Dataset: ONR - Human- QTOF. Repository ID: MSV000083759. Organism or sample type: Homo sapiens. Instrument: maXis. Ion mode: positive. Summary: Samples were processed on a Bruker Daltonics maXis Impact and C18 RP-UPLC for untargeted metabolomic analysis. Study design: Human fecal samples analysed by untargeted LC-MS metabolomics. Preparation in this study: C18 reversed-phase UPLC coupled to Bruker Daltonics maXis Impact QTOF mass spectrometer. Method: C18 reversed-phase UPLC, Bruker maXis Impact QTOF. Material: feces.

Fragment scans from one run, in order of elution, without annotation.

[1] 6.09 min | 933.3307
> 30 %: 933.3293 | ≤ 5 %: 177.0516; 309.1225; 353.1920; 413.1182; 563.2196; 564.2270; 739.2684; 740.2859; 931.3285

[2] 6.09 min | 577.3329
> 30 %: 575.3196; 577.3337 | 5–30 %: 227.1268; 361.2004; 363.2123; 419.2385; 435.2336; 461.2477; 463.2678; 521.3070

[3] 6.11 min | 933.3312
> 30 %: 933.3311 | ≤ 5 %: 159.0396; 177.0557; 413.1188; 563.2219; 739.2740; 740.2772; 931.4637

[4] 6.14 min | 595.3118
> 30 %: 593.3323; 595.3109 | 5–30 %: 205.1224; 209.0791; 227.1295; 377.1960; 407.2047; 409.2173; 435.2066; 592.3185

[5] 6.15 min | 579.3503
> 30 %: 577.3334; 579.3510 | 5–30 %: 379.2112; 435.2360; 461.2538; 463.2652; 505.2792; 519.2970; 522.3063; 576.3295

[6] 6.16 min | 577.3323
> 30 %: 363.2155; 575.3167; 577.3315 | 5–30 %: 155.1069; 227.1286; 437.2495; 461.2538; 463.2610; 519.2912; 574.3400

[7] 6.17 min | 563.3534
> 30 %: 561.3405; 563.3516 | 5–30 %: 447.2721; 503.2947; 560.3270; 561.2623 | ≤ 5 %: 207.0992; 419.2422; 421.2595; 505.3143

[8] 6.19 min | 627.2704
> 30 %: 213.1119; 227.1278; 439.1639; 457.1757; 624.0327; 627.2687 | 5–30 %: 245.0706; 453.1797; 471.1901; 625.3133

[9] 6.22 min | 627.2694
> 30 %: 624.0333; 627.2713 | 5–30 %: 213.1100; 227.1290; 439.1630; 453.1770; 624.3069; 625.0363; 625.3146; 625.3585

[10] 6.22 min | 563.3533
> 30 %: 561.3366; 563.3554 | 5–30 %: 245.1418; 419.2354; 505.3153; 560.3331 | ≤ 5 %: 335.1843; 365.1898; 421.2547; 447.2695

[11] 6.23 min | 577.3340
> 30 %: 575.3182; 577.3362 | 5–30 %: 245.1393; 265.1440; 351.1769; 363.2128; 437.2483; 461.2497; 462.2521; 521.3128

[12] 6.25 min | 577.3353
> 30 %: 227.1259; 575.3202; 577.3330 | 5–30 %: 125.0949; 171.1017; 245.1398; 387.2373; 415.2337; 461.2439; 557.3342

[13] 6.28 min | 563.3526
> 30 %: 561.3380; 563.3541 | 5–30 %: 227.1259; 421.2579; 445.2598; 447.2741; 560.3245 | ≤ 5 %: 111.0801; 149.0951; 363.2079

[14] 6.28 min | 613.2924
> 30 %: 227.1277; 425.1840; 426.1862; 453.1785; 611.3353; 613.2898 | 5–30 %: 245.0694; 301.0958; 443.1970; 471.1974

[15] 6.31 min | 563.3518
> 30 %: 561.3406; 563.3563 | 5–30 %: 125.0961; 227.1287; 363.2177; 421.2599; 447.2726; 505.3219; 543.3165; 560.3335

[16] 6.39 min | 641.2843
> 30 %: 227.1272; 453.1798; 471.1890; 641.2840 | 5–30 %: 227.0599; 245.0705; 263.0798; 397.1527; 415.1657; 454.1839

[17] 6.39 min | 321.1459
> 30 %: 209.0491; 227.0589; 245.0689; 263.0797 | 5–30 %: 97.1008; 125.0956; 153.0217; 171.0327; 189.0455; 301.0963

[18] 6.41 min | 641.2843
> 30 %: 227.1278; 453.1794; 471.1902; 641.2827 | 5–30 %: 245.0729; 263.0774; 454.1834; 638.3638; 639.3299; 639.3721

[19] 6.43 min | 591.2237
> 30 %: 137.0591; 205.0490; 247.0600 | 5–30 %: 151.0754; 161.0584; 175.0766; 189.0914; 203.1045; 589.3015; 589.3322

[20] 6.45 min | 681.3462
> 30 %: 679.3605; 679.4571; 681.3448 | 5–30 %: 227.1289; 267.1173; 437.2116; 493.2386; 495.2199; 678.3690; 678.4280

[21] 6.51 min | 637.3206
> 30 %: 637.3192 | 5–30 %: 151.0727; 171.1007; 209.1191; 227.1318; 423.1986; 634.2842; 634.3591; 635.3370; 635.3751

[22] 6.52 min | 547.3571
> 30 %: 545.3439; 547.3589 | 5–30 %: 227.1294; 544.3282; 545.2646 | ≤ 5 %: 125.0945; 171.0993; 291.1605; 391.2219; 431.2669

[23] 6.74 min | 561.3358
> 30 %: 559.3188; 561.3386 | 5–30 %: 171.1000; 227.1268; 245.1420; 421.2596; 445.2582; 447.2690; 503.2959; 505.3163

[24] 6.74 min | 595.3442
> 30 %: 593.3339; 595.3414 | 5–30 %: 181.1244; 275.1262; 407.2381; 409.2212; 435.2409; 437.2453; 575.2715; 592.3304

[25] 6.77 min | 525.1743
> 30 %: 525.1719 | 5–30 %: 127.1131; 227.1260; 247.1707; 267.1532; 507.2842; 522.3223; 523.3200 | ≤ 5 %: 167.0729; 309.1963

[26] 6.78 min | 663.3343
> 30 %: 663.3362 | 5–30 %: 189.1137; 227.1252; 249.1098; 437.2168; 475.2287; 476.2287; 622.0392; 660.4033; 661.3865

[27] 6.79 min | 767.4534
> 30 %: 767.4515 | 5–30 %: 227.1284; 437.2104; 579.3500; 749.4376; 764.4193; 765.4296 | ≤ 5 %: 335.2193; 397.2201; 538.2712

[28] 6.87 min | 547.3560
> 30 %: 545.3423; 547.3595 | 5–30 %: 133.1013; 183.0981; 349.1949; 371.1641; 375.2101; 429.2624; 544.2866; 544.3282

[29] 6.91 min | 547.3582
> 30 %: 545.3427; 547.3578 | 5–30 %: 83.0830; 153.0902; 165.0908; 171.1034; 195.1024; 391.2105; 429.2581; 544.3275

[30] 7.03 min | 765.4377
> 30 %: 765.4415 | 5–30 %: 437.2130; 577.3397; 579.3484; 762.3975; 763.4177 | ≤ 5 %: 163.1110; 171.1110; 309.1320; 351.2106

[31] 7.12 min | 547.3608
> 30 %: 545.3422; 547.3591 | 5–30 %: 233.1131; 317.1727; 341.2085; 433.2542 | ≤ 5 %: 357.2467; 387.2495; 429.2644; 447.2689

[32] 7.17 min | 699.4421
> 30 %: 699.4417 | 5–30 %: 171.1006; 227.1281; 696.4271; 697.3845; 697.4479 | ≤ 5 %: 293.2225; 371.1601; 441.3642; 681.4435

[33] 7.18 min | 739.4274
> 30 %: 737.4175; 737.4398; 739.4174 | 5–30 %: 167.1084; 227.1309; 371.1573; 551.3014; 593.3539; 609.3240; 736.4203

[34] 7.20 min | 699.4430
> 30 %: 699.4435 | 5–30 %: 227.1283; 696.3958; 697.4249 | ≤ 5 %: 125.0966; 189.1109; 245.1425; 371.1572; 468.2704; 508.2966

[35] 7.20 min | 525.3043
> 30 %: 523.3038; 525.3047 | 5–30 %: 125.0981; 211.0946; 227.1275; 267.1200; 281.1729; 337.1975; 522.3078; 522.3428

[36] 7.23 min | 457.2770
> 30 %: 457.2760 | 5–30 %: 154.9341 | ≤ 5 %: 95.0853; 136.9195; 159.1152; 369.1583; 455.2687; 455.3373

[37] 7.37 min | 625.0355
> 30 %: 622.0292 | 5–30 %: 540.0063; 623.0327 | ≤ 5 %: 393.9703; 455.9867; 475.9947; 477.9908; 558.0161; 625.0332

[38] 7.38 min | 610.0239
> 30 %: 610.0223 | 5–30 %: 608.3580 | ≤ 5 %: 133.0852; 317.2087; 365.1357; 566.0045; 566.6609; 607.3491; 607.3835; 608.0119

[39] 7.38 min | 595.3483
> 30 %: 595.3468 | 5–30 %: 593.3417; 593.6776 | ≤ 5 %: 121.0609; 133.0839; 247.2060; 407.2051; 451.2293; 495.2575; 592.3751

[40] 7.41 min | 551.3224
> 30 %: 551.3207 | 5–30 %: 193.1222; 548.3666; 549.3337; 549.6506 | ≤ 5 %: 133.0858; 192.1391; 209.0777; 407.2054; 451.2259

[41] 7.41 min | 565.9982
> 30 %: 565.9960 | 5–30 %: 563.3568; 563.9938; 564.3281 | ≤ 5 %: 166.0865; 177.1095; 379.2088; 393.2260; 423.2011; 521.9756

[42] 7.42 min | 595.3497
> 30 %: 593.3525; 595.3474 | 5–30 %: 89.0592; 551.3187; 551.9886; 592.3588; 593.6764 | ≤ 5 %: 287.1456; 293.1681; 592.3206

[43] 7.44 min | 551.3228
> 30 %: 551.3220 | 5–30 %: 391.2065; 548.3640; 549.3297 | ≤ 5 %: 121.0659; 192.1380; 193.1186; 209.0802; 227.1286; 407.2046

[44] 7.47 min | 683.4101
> 30 %: 683.4089 | ≤ 5 %: 89.0614; 109.1024; 121.0650; 133.0870; 247.2052; 680.4065; 680.9036; 681.3848; 681.4285

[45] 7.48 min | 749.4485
> 30 %: 749.4466 | 5–30 %: 747.4382 | ≤ 5 %: 89.0598; 133.0846; 171.1035; 227.1271; 415.2334; 433.2211; 683.4117; 683.9136

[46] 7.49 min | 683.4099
> 30 %: 683.4086 | 5–30 %: 681.4260 | ≤ 5 %: 123.0394; 133.0848; 227.1290; 247.2028; 301.1738; 477.2759; 617.3699; 680.4049

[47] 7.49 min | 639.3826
> 30 %: 639.3821 | 5–30 %: 637.3578 | ≤ 5 %: 102.0673; 137.1332; 153.0893; 227.1986; 323.1446; 449.2931; 636.3773; 636.4214

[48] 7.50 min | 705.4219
> 30 %: 705.4211 | 5–30 %: 227.1290; 703.4214 | ≤ 5 %: 153.0897; 184.0759; 191.1072; 211.1307; 391.2164; 551.3167; 702.4134

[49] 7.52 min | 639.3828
> 30 %: 639.3801 | 5–30 %: 267.1197; 637.3586 | ≤ 5 %: 227.1308; 393.2245; 437.2925; 449.1801; 603.3123; 615.3621; 636.3658

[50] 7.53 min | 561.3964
> 30 %: 561.3961 | 5–30 %: 125.0963; 171.1006; 189.1130; 227.1275; 371.2423; 372.2443; 397.2215; 541.3367; 559.3300

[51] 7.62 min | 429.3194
> 30 %: 429.3196 | 5–30 %: 311.2987; 324.3256 | ≤ 5 %: 125.0961; 135.1164; 265.2533; 325.3235; 386.1814; 387.1761

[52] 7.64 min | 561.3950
> 30 %: 561.3963 | 5–30 %: 447.2747; 559.3234; 559.3534 | ≤ 5 %: 125.0933; 165.0523; 171.0993; 227.1276; 345.1935; 505.3156

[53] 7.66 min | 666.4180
> 30 %: 184.0729; 663.4628; 664.4723; 666.4166 | 5–30 %: 307.1515; 595.3813; 600.8731; 663.3230; 663.3954; 664.3638

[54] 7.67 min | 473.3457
> 30 %: 473.3438 | 5–30 %: 471.2726 | ≤ 5 %: 207.0986; 237.1111; 417.3003

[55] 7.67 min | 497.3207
> 30 %: 497.3218 | 5–30 %: 93.0706; 135.0795; 135.1184; 253.1043; 415.1823; 494.3103; 495.3270 | ≤ 5 %: 109.1018; 209.1169

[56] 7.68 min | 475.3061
> 30 %: 473.3449; 475.3049 | 5–30 %: 473.2854 | ≤ 5 %: 95.0869; 123.0806; 159.1159; 331.1876; 361.2036

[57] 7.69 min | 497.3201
> 30 %: 497.3192 | 5–30 %: 177.0927; 433.1943; 495.2963; 495.3226 | ≤ 5 %: 121.1014; 171.1007; 209.1155; 415.1787; 494.3510

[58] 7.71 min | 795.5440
> 30 %: 795.5428 | 5–30 %: 793.4551 | ≤ 5 %: 189.1140; 609.3235; 792.4563; 793.3852

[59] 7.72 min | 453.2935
> 30 %: 453.2924 | 5–30 %: 353.1990; 450.2840; 450.7989; 451.3003 | ≤ 5 %: 89.0578

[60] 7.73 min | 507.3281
> 30 %: 507.3283 | 5–30 %: 475.3057; 505.3086 | ≤ 5 %: 125.0988; 133.0966; 171.1011; 391.2041; 415.1875; 421.2270; 504.2968

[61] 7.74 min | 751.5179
> 30 %: 751.5175 | 5–30 %: 749.4504 | ≤ 5 %: 121.0996; 227.1246; 403.2122; 561.3450; 563.3345; 747.4393; 748.4333; 749.5116

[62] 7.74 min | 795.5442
> 30 %: 795.5444 | ≤ 5 %: 184.0715; 225.1443; 227.1282; 243.1743; 579.3743; 631.3505; 792.4651; 793.4481; 793.4926

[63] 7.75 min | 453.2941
> 30 %: 453.2924 | 5–30 %: 109.1030; 277.0960; 363.2541; 385.1773; 450.2812; 451.3073; 451.3484

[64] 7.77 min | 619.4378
> 30 %: 477.9897; 540.0064; 619.4388 | 5–30 %: 331.9537; 393.9704; 413.9766; 415.9723; 455.9870; 475.9936; 558.0150

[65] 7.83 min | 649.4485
> 30 %: 649.4482 | 5–30 %: 647.4155 | ≤ 5 %: 125.0938; 139.0745; 163.1123; 291.1917; 646.4061; 646.9157

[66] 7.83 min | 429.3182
> 30 %: 429.3182 | 5–30 %: 81.0705; 311.2887 | ≤ 5 %: 90.9768; 93.0692; 95.0840; 109.1000; 312.3000; 339.2227

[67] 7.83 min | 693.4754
> 30 %: 693.4770 | 5–30 %: 690.4226; 691.4305 | ≤ 5 %: 125.0962; 165.0891; 253.1493; 275.2041; 291.1958; 379.2093; 381.2161

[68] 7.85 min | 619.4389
> 30 %: 540.0060; 619.4394 | 5–30 %: 331.9542; 393.9701; 413.9772; 415.9724; 455.9860; 475.9942; 477.9901; 558.0170

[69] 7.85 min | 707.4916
> 30 %: 707.4919 | ≤ 5 %: 125.0939; 227.1268; 259.1727; 363.2121; 369.2306; 377.2342; 589.3369; 704.4138; 705.4374

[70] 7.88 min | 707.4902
> 30 %: 707.4921 | 5–30 %: 705.4193 | ≤ 5 %: 125.0942; 133.1001; 165.0890; 227.1290; 245.1416; 663.3531; 704.4076; 704.4456

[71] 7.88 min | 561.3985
> 30 %: 561.3962 | ≤ 5 %: 81.0697; 119.0852; 263.1204; 319.1887; 421.2603; 501.2871; 547.3753; 548.3643; 559.3321

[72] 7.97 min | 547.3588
> 30 %: 545.3483; 547.3615 | 5–30 %: 95.0840; 227.1298; 277.1422; 321.2469; 545.4007 | ≤ 5 %: 109.1015; 181.0840; 509.3796

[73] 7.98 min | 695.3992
> 30 %: 693.4390; 695.4016 | 5–30 %: 125.0967; 211.0927; 281.1652; 437.2198; 505.3207; 507.2906; 692.4229; 693.4136

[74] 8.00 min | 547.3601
> 30 %: 545.3477; 545.4025; 547.3590 | 5–30 %: 179.1065; 227.1298; 245.1369; 329.2003; 339.2916; 509.3913 | ≤ 5 %: 429.2620

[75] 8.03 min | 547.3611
> 30 %: 545.3472; 545.4038; 547.3613 | 5–30 %: 227.1270; 339.2874 | ≤ 5 %: 335.2251; 337.2376; 347.2200; 433.2468; 509.3846

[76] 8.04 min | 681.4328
> 30 %: 678.4809; 679.4283; 681.4330 | 5–30 %: 125.0939; 343.2189; 677.4752; 678.4267 | ≤ 5 %: 97.1040; 227.1300; 563.3485

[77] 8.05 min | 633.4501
> 30 %: 633.4528 | 5–30 %: 631.3840; 631.4180 | ≤ 5 %: 121.1011; 123.0453; 314.2180; 317.1747; 517.3022; 589.4135; 630.4163

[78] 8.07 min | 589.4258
> 30 %: 589.4297 | 5–30 %: 587.3630 | ≤ 5 %: 95.0850; 125.0962; 558.0153; 559.0182; 586.0550; 586.3383; 587.5539

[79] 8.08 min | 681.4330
> 30 %: 678.4828; 679.4002; 679.4333; 681.4339 | 5–30 %: 127.1112; 184.0764; 227.1293; 495.3367; 677.4675; 678.4285

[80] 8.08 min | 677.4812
> 30 %: 677.4785 | 5–30 %: 226.9483; 674.4193; 675.4389 | ≤ 5 %: 184.0761; 313.2738; 347.2227; 387.2390; 507.2820; 661.4197

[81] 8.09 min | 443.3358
> 30 %: 443.3344 | 5–30 %: 109.0984; 123.1158; 259.0332; 389.1697 | ≤ 5 %: 135.0797; 179.0662; 193.0842

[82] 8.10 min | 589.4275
> 30 %: 589.4282 | 5–30 %: 558.0154; 587.3549; 587.5435 | ≤ 5 %: 391.2118; 409.3445; 473.3277; 564.3448; 586.0488; 586.3860

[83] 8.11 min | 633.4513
> 30 %: 633.4516 | 5–30 %: 317.1706; 631.3824 | ≤ 5 %: 293.2064; 563.3535; 595.1829; 630.4072

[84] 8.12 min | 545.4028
> 30 %: 545.4008 | 5–30 %: 227.1267; 543.3239 | ≤ 5 %: 95.0865; 113.0974; 157.0845; 185.1328; 339.2917; 429.2597; 435.2735

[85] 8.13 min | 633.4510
> 30 %: 633.4515 | 5–30 %: 317.1733; 630.3995; 631.3757; 631.4147 | ≤ 5 %: 125.0964; 319.1538; 361.1893; 435.2349; 437.3380

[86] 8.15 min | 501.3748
> 30 %: 501.3764 | ≤ 5 %: 95.0824; 133.0850; 171.1031; 375.1798; 499.3202

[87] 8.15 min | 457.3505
> 30 %: 457.3501 | 5–30 %: 107.0845; 455.3322 | ≤ 5 %: 97.0638; 97.1003; 175.1093; 181.0811; 207.1761; 229.1579

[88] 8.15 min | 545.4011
> 30 %: 545.4008 | 5–30 %: 187.1467; 375.1724; 483.3819; 543.3360 | ≤ 5 %: 227.1223; 245.1365; 431.2347; 509.2774; 543.2853

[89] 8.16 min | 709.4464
> 30 %: 707.4427; 707.4848; 709.4493 | 5–30 %: 125.0943; 227.1315; 437.2228; 521.3085; 521.3466; 706.3957; 706.4412

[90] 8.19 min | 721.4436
> 30 %: 719.4380; 721.4475 | 5–30 %: 295.1554; 393.2272; 531.2664; 535.3192; 605.3687; 718.4185; 718.4617; 718.5109

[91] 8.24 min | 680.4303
> 30 %: 677.4259; 680.4316 | 5–30 %: 125.0960; 171.1014; 227.1274; 235.1313; 493.3535; 531.2531; 677.4708; 678.4263

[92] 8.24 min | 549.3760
> 30 %: 509.2791; 547.3614; 549.3738 | 5–30 %: 375.1758; 510.2868; 546.3454; 546.4046 | ≤ 5 %: 149.0986; 153.0898; 376.1768

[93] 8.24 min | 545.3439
> 30 %: 543.3286; 545.3454 | 5–30 %: 125.0944; 137.0960; 187.1466; 227.1301; 245.1393; 375.1716; 376.1786; 509.2745

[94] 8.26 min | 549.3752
> 30 %: 547.3615; 549.3774 | 5–30 %: 249.1075; 509.2773; 510.2825; 546.3486; 546.4086 | ≤ 5 %: 123.0411; 375.1707; 547.2378

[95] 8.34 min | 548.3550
> 30 %: 545.3455; 548.3598 | 5–30 %: 431.2752; 494.0021; 509.2809; 546.3564; 546.4016; 546.4972

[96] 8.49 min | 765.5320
> 30 %: 765.5341 | 5–30 %: 762.4551; 763.4554 | ≤ 5 %: 227.1253; 295.1617; 387.2143; 418.2190

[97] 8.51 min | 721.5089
> 30 %: 721.5052 | 5–30 %: 718.4274; 719.4435 | ≤ 5 %: 125.0980; 291.1993; 293.2099; 367.1964; 415.2326; 417.2225; 519.2592

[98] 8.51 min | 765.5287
> 30 %: 765.5286 | 5–30 %: 331.2205; 762.4764; 763.4564; 763.5051 | ≤ 5 %: 125.0947; 226.9531; 519.2676

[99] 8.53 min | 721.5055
> 30 %: 719.4439; 721.5064 | 5–30 %: 718.4337 | ≤ 5 %: 125.0971; 211.0902; 227.1283; 249.1097; 319.1856; 419.2221; 687.4307

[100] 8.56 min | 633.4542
> 30 %: 633.4534 | 5–30 %: 631.4171 | ≤ 5 %: 109.1021; 200.9504; 311.2951; 319.1801; 333.1617; 335.1820; 630.3728; 630.4072

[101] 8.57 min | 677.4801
> 30 %: 677.4792 | 5–30 %: 674.4313; 675.4312 | ≤ 5 %: 133.0891; 145.1016; 226.9539; 321.1660; 674.3808

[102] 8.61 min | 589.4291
> 30 %: 589.4271 | 5–30 %: 317.1715; 558.0148; 587.5488 | ≤ 5 %: 200.9503; 523.3359; 559.0117; 586.3849; 587.3683; 587.4040

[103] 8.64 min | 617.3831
> 30 %: 477.9905; 540.0068; 558.0170; 617.3826 | 5–30 %: 331.9532; 393.9707; 413.9772; 415.9716; 455.9879; 475.9945

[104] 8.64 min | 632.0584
> 30 %: 632.0554 | 5–30 %: 629.4001 | ≤ 5 %: 205.1178; 217.1982; 333.1690; 425.3408; 441.3339; 617.3869; 617.7293; 630.3997

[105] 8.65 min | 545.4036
> 30 %: 545.4013 | 5–30 %: 543.3321; 543.3751 | ≤ 5 %: 95.0834; 133.0992; 142.9389; 249.1073; 261.1489; 543.2540

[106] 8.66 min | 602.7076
> 30 %: 602.7067 | ≤ 5 %: 89.0592; 133.0853; 144.0748; 166.0912; 333.1882; 421.2386; 441.3167; 599.3754; 600.7059

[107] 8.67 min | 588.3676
> 30 %: 588.3655 | ≤ 5 %: 89.0604; 133.0877; 144.0775; 177.1113; 188.1038; 317.1723; 377.2153; 558.0187; 586.0326

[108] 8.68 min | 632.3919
> 30 %: 588.0346; 588.3691; 632.3938 | 5–30 %: 333.1700; 441.3274; 588.7021; 589.0404; 629.4093; 630.4003 | ≤ 5 %: 317.1706

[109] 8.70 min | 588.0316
> 30 %: 588.0314 | ≤ 5 %: 133.0844; 177.1105; 188.1055; 317.1733; 333.1850; 377.2236; 558.0075; 585.3782; 586.0494

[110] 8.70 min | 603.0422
> 30 %: 603.0416 | 5–30 %: 558.6801; 559.0147 | ≤ 5 %: 147.1210; 559.3451; 565.3565; 573.3666; 588.0241; 601.3680; 601.4099

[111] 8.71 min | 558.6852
> 30 %: 558.6808 | ≤ 5 %: 89.0592; 133.0849; 144.0760; 177.1134; 261.1444; 289.1589; 377.2134; 556.6606; 557.0151

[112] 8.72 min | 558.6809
> 30 %: 558.6800 | ≤ 5 %: 89.0603; 133.0875; 144.0754; 171.1082; 177.1109; 261.1466; 377.2133; 555.2762; 556.6710

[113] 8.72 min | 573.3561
> 30 %: 573.3554 | ≤ 5 %: 89.0596; 144.0764; 215.1265; 254.1432; 311.2946; 419.2236; 570.4760; 571.3514; 571.6862

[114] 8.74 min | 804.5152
> 30 %: 804.5124 | ≤ 5 %: 89.0587; 133.0854; 177.1125; 184.0725; 188.1019; 801.4953; 801.5563; 802.0395; 802.5229

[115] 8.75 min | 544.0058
> 30 %: 544.0037 | ≤ 5 %: 89.0622; 133.0854; 144.0767; 166.0910; 177.1105; 333.1873; 377.2171; 542.0011; 542.3328

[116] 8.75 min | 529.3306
> 30 %: 529.3292 | ≤ 5 %: 89.0590; 133.0868; 144.0752; 177.1135; 233.1138; 321.2419; 377.2112; 527.3250; 527.6640

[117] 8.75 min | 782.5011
> 30 %: 782.4999 | ≤ 5 %: 89.0588; 133.0858; 177.1120; 188.1029

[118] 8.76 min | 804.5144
> 30 %: 804.5131 | ≤ 5 %: 133.0851; 177.1116; 184.0746; 210.1149; 333.1900; 738.4656; 760.4854; 760.9852; 801.4830
